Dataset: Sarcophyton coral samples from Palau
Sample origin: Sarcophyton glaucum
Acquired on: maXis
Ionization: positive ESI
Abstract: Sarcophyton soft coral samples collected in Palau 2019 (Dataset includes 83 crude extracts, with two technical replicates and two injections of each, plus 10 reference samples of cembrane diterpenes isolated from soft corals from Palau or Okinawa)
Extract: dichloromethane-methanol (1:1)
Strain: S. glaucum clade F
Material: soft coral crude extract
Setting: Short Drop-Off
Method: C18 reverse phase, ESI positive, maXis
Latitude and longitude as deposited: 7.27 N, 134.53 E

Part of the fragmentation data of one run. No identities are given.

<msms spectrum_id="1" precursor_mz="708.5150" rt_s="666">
<masses>107.055 109.071 166.086 281.034 383.134 439.198 440.201 495.262 496.267 497.272 551.329 552.329 553.332 563.440 607.391 608.396 609.397 639.504 640.492 663.457 664.461 665.465 705.440 705.605</masses>
<heights>0.03 0.04 0.03 0.03 0.03 0.12 0.06 0.86 0.32 0.02 1.00 0.38 0.04 0.03 0.81 0.39 0.06 0.13 0.03 0.71 0.41 0.10 0.03 0.02</heights>
</msms>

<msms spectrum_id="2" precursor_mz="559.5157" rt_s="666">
<masses>93.038 95.017 107.056 109.034 109.071 119.056 121.071 123.088 131.059 133.074 135.053 135.090 145.076 147.091 149.070 157.075 159.092 161.072 161.107 163.087 169.078 171.093 173.109 175.089 175.126 189.141 197.111 199.127 279.215 285.207 307.191 308.194 325.201 559.516</masses>
<heights>0.02 0.16 0.04 0.02 0.02 0.03 0.04 0.02 0.04 0.02 0.02 0.02 0.04 0.02 0.11 0.02 0.03 0.04 0.03 0.03 0.02 0.02 0.02 0.02 0.02 0.01 0.02 0.02 0.02 0.04 0.72 0.04 0.03 1.00</heights>
</msms>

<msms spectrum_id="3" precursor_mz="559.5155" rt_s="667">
<masses>81.035 93.037 95.016 95.053 105.038 107.055 109.071 119.056 121.072 131.058 133.073 135.053 135.089 145.075 147.091 149.070 157.076 159.092 161.072 161.108 163.088 171.095 173.111 175.088 185.113 187.127 189.142 199.128 217.141 267.197 279.216 285.207 307.190 308.194 325.201 559.515</masses>
<heights>0.01 0.02 0.14 0.02 0.01 0.04 0.01 0.02 0.04 0.03 0.02 0.02 0.03 0.03 0.02 0.09 0.02 0.02 0.04 0.02 0.02 0.01 0.02 0.02 0.01 0.01 0.02 0.01 0.01 0.01 0.02 0.04 0.54 0.04 0.02 1.00</heights>
</msms>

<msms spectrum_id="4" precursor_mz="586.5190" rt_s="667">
<masses>95.016 107.054 109.070 119.058 121.071 131.057 133.073 135.089 145.074 147.091 149.071 157.075 159.093 161.073 161.107 163.089 173.109 175.126 197.113 211.128 217.141 225.149 227.160 267.195 281.279 282.265 283.269 284.274 285.207 286.208 299.291 300.295 331.211 538.540 583.462 584.506</masses>
<heights>0.47 0.19 0.17 0.34 0.20 0.18 0.22 0.28 0.18 0.31 1.00 0.15 0.36 0.29 0.30 0.23 0.20 0.13 0.17 0.24 0.17 0.13 0.12 0.16 0.25 0.86 0.65 0.11 0.59 0.22 0.29 0.38 0.12 0.17 0.12 0.17</heights>
</msms>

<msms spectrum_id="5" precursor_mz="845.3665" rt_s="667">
<masses>193.059 201.142 221.097 223.047 224.186 237.089 305.080 305.124 307.139 559.128 560.131 561.138 563.442 719.602 826.634 841.616 841.684 842.567 842.696 843.506 843.601 843.710 845.367</masses>
<heights>0.02 0.02 0.02 0.01 0.03 0.02 0.02 0.02 0.03 0.04 0.03 0.03 0.04 0.01 0.01 0.02 0.02 0.01 0.02 0.02 0.05 0.03 1.00</heights>
</msms>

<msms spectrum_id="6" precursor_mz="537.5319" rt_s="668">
<masses>281.282 282.265 283.268 284.272 299.292 300.298 537.539</masses>
<heights>0.19 1.00 0.20 0.02 0.20 0.04 0.03</heights>
</msms>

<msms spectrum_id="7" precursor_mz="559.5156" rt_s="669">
<masses>81.035 93.037 95.017 107.055 119.055 121.072 123.053 131.057 133.075 135.091 145.074 147.092 149.071 161.071 161.109 163.088 173.109 175.090 189.144 279.214 285.206 307.190 308.195 559.515</masses>
<heights>0.01 0.01 0.04 0.01 0.01 0.01 0.01 0.01 0.01 0.01 0.01 0.01 0.02 0.01 0.01 0.01 0.01 0.01 0.01 0.01 0.01 0.14 0.01 1.00</heights>
</msms>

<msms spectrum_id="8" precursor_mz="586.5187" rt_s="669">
<masses>102.094 107.053 119.056 121.068 135.089 143.061 149.069 159.093 161.074 182.168 189.142 201.150 215.169 227.160 239.159 267.197 281.279 282.267 283.268 284.268 285.207 295.133 299.293 300.290 310.298 328.251 329.245 331.252 332.250 337.149 537.538 538.530 566.555 583.397 583.484 584.500</masses>
<heights>0.07 0.08 0.08 0.09 0.16 0.07 0.47 0.11 0.12 0.08 0.07 0.08 0.10 0.07 0.08 0.09 0.36 1.00 0.97 0.19 0.20 0.07 0.48 0.17 0.08 0.11 0.07 0.22 0.08 0.07 0.07 0.15 0.12 0.08 0.14 0.45</heights>
</msms>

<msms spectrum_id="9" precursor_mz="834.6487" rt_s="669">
<masses>831.323 832.730 834.648</masses>
<heights>0.01 0.01 1.00</heights>
</msms>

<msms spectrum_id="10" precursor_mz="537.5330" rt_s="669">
<masses>281.281 282.265 283.268 299.292 300.303 535.317 537.531</masses>
<heights>0.14 1.00 0.23 0.18 0.05 0.02 0.03</heights>
</msms>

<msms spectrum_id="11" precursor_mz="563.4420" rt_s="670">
<masses>81.035 93.036 95.016 95.053 105.038 107.054 109.070 119.056 121.071 131.059 133.072 135.087 147.091 149.070 157.077 159.093 173.111 279.218 307.191 308.196 309.201 310.299 559.513 560.518 561.394 561.520 563.442</masses>
<heights>0.01 0.02 0.08 0.01 0.01 0.01 0.02 0.02 0.02 0.02 0.01 0.02 0.01 0.04 0.01 0.02 0.02 0.01 0.23 0.04 0.01 0.01 0.01 0.49 0.02 0.11 1.00</heights>
</msms>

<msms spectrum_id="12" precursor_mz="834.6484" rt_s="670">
<masses>834.648</masses>
<heights>1.00</heights>
</msms>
